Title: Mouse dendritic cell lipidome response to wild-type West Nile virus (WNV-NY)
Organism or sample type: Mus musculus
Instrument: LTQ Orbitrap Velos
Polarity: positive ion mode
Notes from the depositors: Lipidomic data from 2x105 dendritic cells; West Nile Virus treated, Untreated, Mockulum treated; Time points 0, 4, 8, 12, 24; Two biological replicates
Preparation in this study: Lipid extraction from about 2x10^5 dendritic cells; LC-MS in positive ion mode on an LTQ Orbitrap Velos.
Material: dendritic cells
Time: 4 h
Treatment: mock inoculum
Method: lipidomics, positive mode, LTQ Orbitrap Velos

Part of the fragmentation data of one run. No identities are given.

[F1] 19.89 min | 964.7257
"Peak m/z","norm. int."
"233.1657","134"
"291.2744","136"
"349.2726","80"
"407.2416","86"
"425.2769","20"
"465.4643","101"
"483.3255","19"
"523.3683","95"
"541.4987","34"
"581.4629","70"
"599.5597","21"
"639.5833","64"
"657.6178","38"
"697.4319","36"
"755.5576","17"
"773.5732","23"
"946.1040","28"
"947.6552","999"

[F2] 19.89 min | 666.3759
"Peak m/z","norm. int."
"213.1658","13"
"215.1455","29"
"223.0546","52"
"243.1769","10"
"271.2088","77"
"279.1173","108"
"335.1808","111"
"433.1588","75"
"453.1276","90"
"509.1907","423"
"565.2539","138"
"621.3171","999"

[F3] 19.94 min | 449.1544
"Peak m/z","norm. int."
"147.1184","28"
"163.0173","14"
"179.0488","73"
"197.0594","153"
"243.0208","120"
"260.9950","146"
"337.0270","654"
"393.0905","999"
"449.1530","136"

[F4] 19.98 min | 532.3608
"Peak m/z","norm. int."
"319.1126","39"
"375.1764","961"
"431.2394","999"
"487.3025","408"
"532.3618","79"

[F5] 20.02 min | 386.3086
"Peak m/z","norm. int."
"107.1342","117"
"151.1586","120"
"200.7946","96"
"213.2377","76"
"229.1797","128"
"280.2407","96"
"281.3165","137"
"299.1252","487"
"309.3020","899"
"330.1665","182"
"331.2070","287"
"341.3698","450"
"351.0959","169"
"354.2679","165"
"367.2864","95"
"368.3425","754"
"369.2783","999"
"370.1271","74"

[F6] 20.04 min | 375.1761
"Peak m/z","norm. int."
"263.0501","414"
"319.1132","999"
"375.1766","664"

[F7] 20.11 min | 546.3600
"Peak m/z","norm. int."
"104.1086","38"
"121.0660","241"
"133.0874","999"
"147.0822","75"
"163.1138","41"
"165.0929","399"
"177.1139","257"
"184.0746","48"
"191.1077","40"
"209.1193","194"
"247.2083","412"
"273.2255","50"
"291.2349","697"
"335.2629","53"
"375.1557","50"
"403.2358","168"
"431.2333","52"
"529.3772","45"

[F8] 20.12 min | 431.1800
"Peak m/z","norm. int."
"98.9854","17"
"161.0383","5"
"215.1451","17"
"223.0546","18"
"243.0208","15"
"257.0603","5"
"263.0485","12"
"271.2084","27"
"279.1178","29"
"319.0535","12"
"319.1128","145"
"335.1802","24"
"375.1166","42"
"375.1762","429"
"431.1793","999"

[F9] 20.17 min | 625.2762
"Peak m/z","norm. int."
"193.0609","160"
"321.0591","16"
"369.1794","44"
"377.1335","216"
"433.1510","70"
"569.2420","999"
"570.2919","18"

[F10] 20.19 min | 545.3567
"Peak m/z","norm. int."
"281.0936","76"
"313.2163","116"
"315.0593","396"
"318.3771","165"
"328.2232","74"
"387.8520","118"
"471.2451","239"
"472.2786","181"
"480.3359","172"
"487.3026","457"
"488.2787","293"
"489.2534","999"
"499.1665","72"
"503.4812","79"
"513.4059","138"
"527.3480","679"
"528.0537","261"
"536.3450","84"

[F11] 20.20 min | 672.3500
"Peak m/z","norm. int."
"349.7310","172"
"414.9681","89"
"524.2593","112"
"525.4352","86"
"569.3649","87"
"576.9927","221"
"582.4492","137"
"597.3784","87"
"609.6329","89"
"612.3839","138"
"614.3936","327"
"616.2398","169"
"619.2391","160"
"627.3618","966"
"630.2618","81"
"636.5560","107"
"654.3599","999"
"655.6635","724"

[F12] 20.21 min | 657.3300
"Peak m/z","norm. int."
"181.0280","102"
"283.1125","78"
"284.1160","58"
"313.1233","165"
"314.1269","168"
"315.1295","52"
"369.1867","248"
"370.1901","377"
"371.1928","141"
"488.1373","78"
"489.1385","48"
"543.1970","204"
"544.2003","803"
"545.2024","552"
"599.2604","109"
"600.2633","999"
"601.2659","861"
"657.3290","414"

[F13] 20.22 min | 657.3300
"Peak m/z","norm. int."
"369.2609","11"
"370.2551","17"
"543.3441","31"
"544.3152","96"
"545.2957","27"
"599.6982","245"
"600.4009","999"
"601.2604","276"

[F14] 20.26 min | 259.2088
"Peak m/z","norm. int."
"133.1178","21"
"145.1678","29"
"147.1151","145"
"159.0943","55"
"161.0895","147"
"163.1647","18"
"171.1423","34"
"173.1799","44"
"175.1274","223"
"185.1441","34"
"189.1327","42"
"199.0938","42"
"203.1377","54"
"215.2024","38"
"217.1382","35"
"231.1702","96"
"241.1635","999"
"242.0354","26"

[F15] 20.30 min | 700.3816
"Peak m/z","norm. int."
"148.1237","13"
"205.8324","10"
"214.2552","20"
"215.8138","12"
"236.7565","11"
"283.1135","39"
"309.2943","14"
"313.1231","62"
"369.1868","149"
"439.8646","12"
"476.4213","14"
"543.1963","355"
"599.2596","975"
"655.3223","999"

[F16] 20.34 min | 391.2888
"Peak m/z","norm. int."
"113.0884","223"
"148.9771","578"
"166.8999","242"
"189.1945","27"
"245.2724","40"
"261.0536","168"
"263.2140","63"
"279.0827","999"
"319.1718","26"
"331.2599","27"
"335.0556","399"
"345.3020","75"
"346.2539","150"
"355.3155","61"
"356.3991","26"
"359.1371","58"
"373.2974","520"
"374.3647","103"

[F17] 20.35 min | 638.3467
"Peak m/z","norm. int."
"337.0262","34"
"338.0307","14"
"393.0908","84"
"394.0944","71"
"469.1182","16"
"470.1265","21"
"483.1411","16"
"525.1860","87"
"526.1890","269"
"581.2482","131"
"582.2522","999"

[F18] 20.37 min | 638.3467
"Peak m/z","norm. int."
"483.1708","13"
"525.2620","13"
"526.1966","33"
"581.3604","189"
"582.3071","999"
"583.2429","35"
"621.2735","154"

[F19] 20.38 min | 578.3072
"Peak m/z","norm. int."
"287.1821","132"
"371.1478","85"
"449.4353","176"
"465.3674","152"
"490.8823","86"
"504.5389","92"
"515.5231","171"
"519.3338","132"
"520.4125","282"
"522.2915","267"
"523.3848","90"
"533.3724","184"
"543.4119","118"
"546.3275","168"
"559.9205","211"
"560.6169","999"
"561.5188","529"
"569.9679","224"

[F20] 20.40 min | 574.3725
"Peak m/z","norm. int."
"119.9949","30"
"121.0661","116"
"122.0679","33"
"126.1303","40"
"133.0873","150"
"165.0920","70"
"190.9931","35"
"247.2083","114"
"253.0912","35"
"319.1147","103"
"375.1759","999"
"417.7130","32"
"431.2383","226"
"467.3593","36"
"513.3808","32"

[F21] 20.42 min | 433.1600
"Peak m/z","norm. int."
"158.9928","23"
"215.1753","63"
"222.9857","71"
"226.9566","18"
"244.9500","107"
"271.2210","20"
"279.1107","256"
"320.9785","325"
"321.8714","19"
"322.9091","55"
"335.1987","62"
"361.3069","29"
"375.2617","23"
"376.4373","125"
"377.1323","999"
"378.0049","23"
"415.2822","95"
"416.3526","18"

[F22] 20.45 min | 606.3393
"Peak m/z","norm. int."
"451.2370","146"
"560.6735","121"
"561.3157","999"
"561.9313","44"

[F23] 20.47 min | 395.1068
"Peak m/z","norm. int."
"165.0284","227"
"175.1217","14"
"231.0714","32"
"297.1618","54"
"323.3121","107"
"339.0848","999"
"341.2814","10"
"358.3289","20"
"363.2766","12"
"376.7241","14"
"377.3338","160"
"378.3867","16"

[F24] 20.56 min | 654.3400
"Peak m/z","norm. int."
"181.0271","11"
"184.0745","12"
"231.0797","10"
"283.1123","37"
"313.1227","73"
"369.1862","209"
"487.1371","25"
"543.1966","411"
"599.2595","999"

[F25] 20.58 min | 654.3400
"Peak m/z","norm. int."
"369.1618","21"
"543.2775","105"
"599.2744","999"
"600.1667","15"
"637.3091","114"

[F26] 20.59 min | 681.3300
"Peak m/z","norm. int."
"194.9780","999"
"233.2440","27"
"265.2422","41"
"370.2578","31"
"484.2436","37"
"587.4742","26"
"591.0648","39"
"621.3270","41"
"622.4460","125"
"623.3288","28"
"625.4044","47"
"636.2014","25"
"649.1912","42"
"657.0715","31"
"663.4288","105"
"664.5613","159"
"672.1923","34"
"681.3392","148"

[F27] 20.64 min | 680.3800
"Peak m/z","norm. int."
"311.2359","38"
"369.2625","56"
"443.3501","38"
"474.3452","43"
"482.1977","36"
"483.2077","64"
"495.5374","42"
"595.3998","76"
"621.3909","309"
"624.2828","75"
"635.4246","62"
"645.4471","93"
"648.2638","49"
"651.3962","79"
"661.6331","117"
"662.7897","365"
"663.5190","999"
"671.4653","49"

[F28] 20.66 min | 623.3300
"Peak m/z","norm. int."
"147.1185","273"
"148.1219","164"
"189.1661","51"
"223.0543","47"
"239.0502","48"
"245.0001","255"
"246.0041","71"
"295.1124","39"
"296.1162","53"
"321.0317","72"
"322.0362","63"
"377.0956","110"
"378.0983","141"
"379.1009","49"
"433.1588","495"
"434.1620","868"
"435.1649","421"
"623.3239","999"

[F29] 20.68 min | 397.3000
"Peak m/z","norm. int."
"121.0661","296"
"133.0873","186"
"147.0826","28"
"159.0820","79"
"165.0928","270"
"175.0176","36"
"183.1033","41"
"209.1196","77"
"223.0542","762"
"241.0649","356"
"247.2083","85"
"268.1340","29"
"271.1569","269"
"291.2353","90"
"325.2766","37"
"341.3200","91"
"379.2701","31"
"397.2956","999"

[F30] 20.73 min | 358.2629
"Peak m/z","norm. int."
"116.0542","999"
"168.0696","25"
"191.1105","42"
"228.0388","25"
"229.9754","413"
"231.1625","35"
"236.1148","26"
"239.9694","39"
"282.7402","21"
"283.0370","42"
"315.9355","26"
"320.2643","73"
"340.2678","36"
"343.1112","64"

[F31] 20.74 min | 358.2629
"Peak m/z","norm. int."
"115.0960","29"
"191.2065","75"
"209.2035","25"
"218.2677","20"
"246.2185","33"
"247.3106","26"
"248.2722","43"
"266.2941","79"
"269.1037","23"
"283.1872","30"
"284.3255","49"
"303.1738","24"
"309.2093","999"
"320.3886","114"
"323.2427","42"
"330.3449","43"
"341.2694","254"
"342.2284","77"

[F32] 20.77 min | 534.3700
"Peak m/z","norm. int."
"376.2601","23"
"377.1871","18"
"431.2697","46"
"432.2474","255"
"433.2303","204"
"487.3891","78"
"488.3439","923"
"489.3145","999"
"490.2138","25"
"516.4194","11"
"517.3651","20"

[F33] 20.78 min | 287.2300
"Peak m/z","norm. int."
"97.0061","57"
"98.9855","26"
"99.0814","20"
"109.1025","11"
"111.0221","28"
"125.0012","19"
"135.0219","21"
"160.9781","29"
"162.9751","13"
"177.0696","999"
"222.9707","14"
"224.9690","21"
"244.2666","15"
"245.2696","24"
"269.1927","17"

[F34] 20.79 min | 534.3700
"Peak m/z","norm. int."
"376.2191","11"
"431.3537","47"
"432.2877","238"
"433.2707","206"
"487.3598","97"
"488.3463","923"
"489.3299","999"
"490.0745","39"
"516.2551","22"
"517.2758","19"

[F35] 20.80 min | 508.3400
"Peak m/z","norm. int."
"104.1438","15"
"184.0210","112"
"453.2152","999"
"490.3615","426"
"491.3806","41"
"499.3368","16"

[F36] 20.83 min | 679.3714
"Peak m/z","norm. int."
"195.0532","34"
"236.1302","33"
"364.2127","36"
"388.1512","36"
"451.2171","59"
"465.3846","40"
"481.4518","57"
"492.4108","39"
"536.4192","52"
"579.4360","36"
"595.7404","28"
"613.8530","32"
"621.4508","49"
"623.2950","101"
"632.3924","30"
"643.2851","35"
"661.4429","163"
"662.5409","999"

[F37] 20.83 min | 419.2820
"Peak m/z","norm. int."
"232.2300","13"
"419.2815","999"

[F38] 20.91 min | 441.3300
"Peak m/z","norm. int."
"93.0711","27"
"111.0454","35"
"119.0508","19"
"121.0662","885"
"133.0874","999"
"147.0821","152"
"149.0977","37"
"163.1136","25"
"165.0929","907"
"177.1141","150"
"191.1090","22"
"209.1196","353"
"227.1303","98"
"233.1562","117"
"247.2085","438"
"271.1573","85"
"291.2354","507"
"315.1837","621"

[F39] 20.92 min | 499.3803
"Peak m/z","norm. int."
"147.0219","58"
"184.0751","116"
"185.0787","62"
"186.0792","106"
"187.0834","29"
"219.1248","51"
"271.1591","314"
"289.1695","999"
"303.3412","29"
"307.1806","161"
"318.2460","33"
"371.1056","27"
"380.7393","26"
"387.1184","198"
"387.1810","27"
"428.3307","31"
"443.1805","357"
"463.2446","34"

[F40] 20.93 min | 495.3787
"Peak m/z","norm. int."
"267.1662","359"
"285.1768","999"
"303.1877","190"

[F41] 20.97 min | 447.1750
"Peak m/z","norm. int."
"159.0910","33"
"177.0025","42"
"187.1372","17"
"205.0753","23"
"215.1065","108"
"223.0202","139"
"241.0695","68"
"243.1840","15"
"259.0262","160"
"271.1888","141"
"279.1177","248"
"335.1192","819"
"335.9081","52"
"391.1091","999"
"392.0023","25"
"418.2585","27"
"429.4427","51"
"431.1628","25"

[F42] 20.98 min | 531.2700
"Peak m/z","norm. int."
"240.0452","17"
"291.2415","39"
"292.2539","53"
"302.2092","25"
"335.2684","19"
"359.2398","206"
"360.1796","53"
"389.2841","21"
"390.3266","54"
"443.3707","21"
"471.2915","66"
"472.3074","37"
"474.2664","20"
"484.3963","28"
"485.3762","999"
"486.3905","407"
"513.3511","65"
"514.3472","31"

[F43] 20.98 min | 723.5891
"Peak m/z","norm. int."
"108.9301","194"
"115.9629","217"
"146.1315","229"
"177.9050","214"
"265.0642","190"
"267.1597","305"
"285.1751","274"
"291.1259","259"
"308.3620","172"
"353.1456","199"
"395.2399","205"
"418.2371","530"
"469.9637","199"
"532.2817","309"
"533.2889","999"
"550.0391","258"
"616.1176","184"

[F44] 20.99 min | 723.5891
"Peak m/z","norm. int."
"418.4009","13"
"494.4186","26"
"495.3789","999"
"496.2858","20"
"523.1611","11"
"533.2172","25"
"583.1171","11"
"667.2993","40"
"677.4918","11"
"679.4261","12"
"688.6155","12"
"691.4510","16"
"705.4623","56"
"706.4873","101"
"707.4269","14"

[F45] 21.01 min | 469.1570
"Peak m/z","norm. int."
"213.0857","50"
"375.1361","439"
"381.2612","57"
"395.2813","51"
"397.3458","73"
"409.3380","72"
"411.1482","101"
"413.0304","975"
"423.3314","129"
"425.3696","51"
"427.2006","54"
"433.4437","94"
"437.2687","90"
"441.2116","62"
"450.3322","121"
"451.3333","999"
"452.3806","130"
"460.1005","85"

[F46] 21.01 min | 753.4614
"Peak m/z","norm. int."
"469.1851","12"
"487.1974","41"
"505.2083","40"
"523.2186","17"
"525.2495","231"
"543.2607","999"
"561.2712","495"
"579.2820","48"
"697.3985","93"
"753.4623","399"

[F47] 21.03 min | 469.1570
"Peak m/z","norm. int."
"329.2527","56"
"336.2945","48"
"375.1501","428"
"379.3429","46"
"397.2615","110"
"409.2819","68"
"411.3837","86"
"413.0649","999"
"413.7183","45"
"423.3121","80"
"425.3553","44"
"427.2344","61"
"433.3051","90"
"437.2694","130"
"441.3347","73"
"450.2804","119"
"451.3459","783"
"452.3345","129"

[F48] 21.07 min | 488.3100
"Peak m/z","norm. int."
"99.9647","55"
"103.0730","66"
"105.0341","95"
"124.1394","62"
"179.1942","67"
"241.2511","57"
"298.2204","68"
"316.1899","69"
"319.1136","91"
"320.1174","136"
"331.2458","64"
"375.1771","426"
"376.1785","999"
"393.8770","55"
"411.1031","90"
"432.2419","174"
"470.0111","60"

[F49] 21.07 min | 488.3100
"Peak m/z","norm. int."
"315.1674","15"
"316.1768","23"
"317.1934","12"
"375.2000","52"
"376.1974","138"
"431.2614","183"
"432.2502","999"
"441.3410","12"
"442.3699","114"
"443.3368","106"
"471.3643","24"

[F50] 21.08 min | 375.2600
"Peak m/z","norm. int."
"263.0500","117"
"319.1131","519"
"375.2549","999"

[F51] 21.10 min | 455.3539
"Peak m/z","norm. int."
"108.8696","444"
"109.1021","602"
"128.9315","444"
"157.0885","715"
"161.1221","480"
"175.0983","656"
"209.1810","612"
"215.8972","504"
"223.0517","475"
"232.9273","485"
"268.0817","495"
"273.1411","507"
"312.2930","452"
"344.1122","490"
"362.6842","409"
"399.0706","999"
"437.2092","953"

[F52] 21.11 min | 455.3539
"Peak m/z","norm. int."
"213.0814","117"
"367.3292","78"
"381.2112","74"
"391.4001","93"
"392.3493","74"
"395.2909","136"
"398.1704","70"
"399.1473","243"
"409.3850","338"
"410.3331","74"
"411.3795","159"
"419.2993","136"
"423.2540","135"
"427.3598","151"
"436.6719","59"
"437.2910","999"
"438.4185","178"
"446.1655","100"

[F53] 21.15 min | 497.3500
"Peak m/z","norm. int."
"104.1052","10"
"124.9631","14"
"184.0482","999"
"185.0128","222"
"267.1367","147"
"268.1252","186"
"269.1103","66"
"425.2752","31"
"478.4178","294"
"479.3485","807"
"480.0545","33"

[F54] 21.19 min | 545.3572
"Peak m/z","norm. int."
"90.9245","308"
"103.8902","338"
"114.9042","401"
"174.0600","374"
"184.0751","846"
"185.0805","426"
"205.0499","347"
"252.7696","343"
"316.2021","999"
"317.2022","933"
"318.0801","356"
"396.9050","349"
"427.6747","339"
"433.1017","430"
"482.5342","388"
"509.2615","376"
"518.9703","365"

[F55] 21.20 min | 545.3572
"Peak m/z","norm. int."
"193.1411","180"
"220.1973","648"
"221.2280","260"
"248.1837","139"
"316.3048","832"
"317.2166","284"
"318.2616","790"
"333.3438","148"
"334.3150","169"
"377.3961","277"
"487.2166","297"
"489.3362","999"
"501.5554","189"
"507.4190","148"
"513.3150","576"
"517.3795","188"
"527.2972","949"
"528.4257","388"

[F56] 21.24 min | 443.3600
"Peak m/z","norm. int."
"288.8376","179"
"301.1436","251"
"320.2611","290"
"321.2650","202"
"331.1205","225"
"346.1893","170"
"371.1891","574"
"387.1201","999"
"388.2161","159"

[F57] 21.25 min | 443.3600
"Peak m/z","norm. int."
"271.1290","337"
"272.1126","199"
"316.1867","13"
"317.2540","15"
"371.1449","10"
"397.2696","771"
"398.2905","999"
"399.2189","14"
"425.3071","34"

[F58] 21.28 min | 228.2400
"Peak m/z","norm. int."
"90.0609","21"
"116.0817","35"
"130.1720","30"
"133.1771","162"
"134.1309","96"
"139.0373","42"
"143.0637","61"
"148.0756","34"
"165.1019","55"
"166.2018","358"
"167.0830","20"
"171.1682","23"
"182.1161","41"
"192.1512","173"
"193.1821","114"
"200.1800","35"
"210.1727","999"
"211.1532","126"

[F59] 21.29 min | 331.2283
"Peak m/z","norm. int."
"108.0337","130"
"159.1598","71"
"175.1351","98"
"203.1370","208"
"219.0749","124"
"253.0839","218"
"255.0393","153"
"257.1736","111"
"261.2490","74"
"271.2098","341"
"275.0573","232"
"285.2337","163"
"289.1672","141"
"295.2075","158"
"301.1899","155"
"303.2220","153"
"313.1600","999"
"314.3090","165"

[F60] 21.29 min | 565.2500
"Peak m/z","norm. int."
"120.9834","220"
"159.0823","110"
"178.0416","98"
"179.0497","341"
"215.1452","275"
"223.0542","283"
"271.2085","465"
"279.1174","500"
"282.2822","117"
"299.3090","128"
"310.3134","104"
"327.3413","139"
"335.1806","343"
"337.2077","90"
"377.0957","116"
"453.1239","255"
"509.1891","818"
"565.2552","999"

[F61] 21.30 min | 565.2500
"Peak m/z","norm. int."
"215.0897","37"
"241.1286","39"
"243.0805","16"
"271.1346","90"
"279.0717","55"
"281.2560","35"
"309.2798","47"
"335.1267","154"
"336.2000","17"
"337.1713","42"
"377.1636","17"
"453.0957","74"
"507.4060","22"
"509.1924","999"
"510.2432","17"
"546.4764","14"
"547.3969","75"
"548.3048","15"

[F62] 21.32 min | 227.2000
"Peak m/z","norm. int."
"83.1069","263"
"102.1245","999"
"116.1442","522"
"130.0811","79"
"133.0944","134"
"138.0107","111"
"144.1895","283"
"173.0791","250"
"181.0888","146"
"185.1360","103"
"186.0926","95"

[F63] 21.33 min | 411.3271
"Peak m/z","norm. int."
"215.0954","44"
"217.0245","101"
"273.1273","165"
"321.2975","158"
"323.3358","63"
"324.3116","48"
"337.2733","51"
"339.2582","188"
"351.2839","143"
"355.2247","113"
"365.3494","186"
"369.2387","49"
"375.3213","93"
"379.3922","46"
"383.2946","62"
"393.2876","999"
"394.2723","249"
"402.7526","47"

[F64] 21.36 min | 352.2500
"Peak m/z","norm. int."
"192.1357","176"
"193.1151","844"
"194.1879","205"
"220.1815","44"
"221.1834","317"
"222.1371","999"
"238.1229","527"
"266.2342","33"
"278.2833","77"
"279.1520","62"
"292.1718","52"
"296.3187","43"
"306.2762","671"
"311.3398","32"
"317.3460","70"
"334.3321","363"
"335.3653","650"
"350.3102","126"

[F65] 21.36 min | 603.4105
"Peak m/z","norm. int."
"120.0013","184"
"121.1199","190"
"169.8895","253"
"183.0541","172"
"186.1510","217"
"187.1332","232"
"188.1390","200"
"193.8635","175"
"282.1416","571"
"300.1521","999"
"524.5698","206"
"534.8152","200"

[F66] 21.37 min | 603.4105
"Peak m/z","norm. int."
"375.2356","15"
"540.5147","15"
"543.3469","14"
"544.5248","32"
"545.3857","999"
"546.2317","15"
"547.2677","27"
"571.4189","16"
"575.3140","12"
"585.4549","87"
"586.4570","42"
"603.4019","201"

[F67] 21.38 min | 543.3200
"Peak m/z","norm. int."
"163.1133","84"
"179.1086","207"
"191.1450","17"
"215.1302","14"
"219.1766","879"
"280.9983","118"
"313.1210","14"
"314.1819","25"
"332.1950","27"
"393.1837","24"
"487.1672","999"

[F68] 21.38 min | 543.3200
"Peak m/z","norm. int."
"163.0576","32"
"179.1008","62"
"219.1551","421"
"219.7972","23"
"314.2330","14"
"414.2336","19"
"470.1649","153"
"487.2259","999"
"488.1730","21"
"525.5517","25"
"526.3344","22"
"534.4299","24"

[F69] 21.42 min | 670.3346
"Peak m/z","norm. int."
"133.0878","75"
"253.1953","139"
"254.1977","124"
"267.1603","95"
"283.1670","239"
"327.1960","70"
"357.8953","133"
"441.9914","999"
"523.1692","118"
"525.1880","176"
"541.1843","154"
"555.3935","353"
"579.2330","972"
"581.2473","412"
"585.2327","73"
"597.2441","849"
"635.2949","465"
"653.3043","544"

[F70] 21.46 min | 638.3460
"Peak m/z","norm. int."
"239.0501","13"
"267.1590","12"
"337.0276","41"
"338.0291","17"
"393.0908","93"
"394.0937","87"
"469.1259","14"
"470.1249","17"
"525.1850","81"
"526.1885","263"
"581.2485","136"
"582.2518","999"

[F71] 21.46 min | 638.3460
"Peak m/z","norm. int."
"525.4046","17"
"526.2140","34"
"581.3194","160"
"582.2695","999"
"583.2521","25"
"621.3237","294"

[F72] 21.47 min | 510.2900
"Peak m/z","norm. int."
"282.1462","559"
"453.2202","999"
"454.1992","788"

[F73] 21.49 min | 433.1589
"Peak m/z","norm. int."
"147.0811","18"
"159.0741","22"
"187.1416","18"
"205.0783","15"
"215.0717","75"
"223.0094","101"
"245.0030","114"
"271.2021","23"
"279.0592","264"
"320.9737","346"
"322.9239","26"
"335.2580","74"
"377.0539","999"
"378.1134","23"
"395.3705","15"
"398.3868","15"
"415.3259","122"
"416.3288","53"

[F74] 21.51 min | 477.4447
"Peak m/z","norm. int."
"250.1661","999"
"323.3847","11"
"393.2289","13"
"403.3720","12"
"405.3121","17"
"413.3912","38"
"414.3931","173"
"415.4532","10"
"419.3537","26"
"421.2914","14"
"431.4072","27"
"432.3964","95"
"442.2849","30"
"459.4700","175"
"460.4258","96"
"468.2726","11"
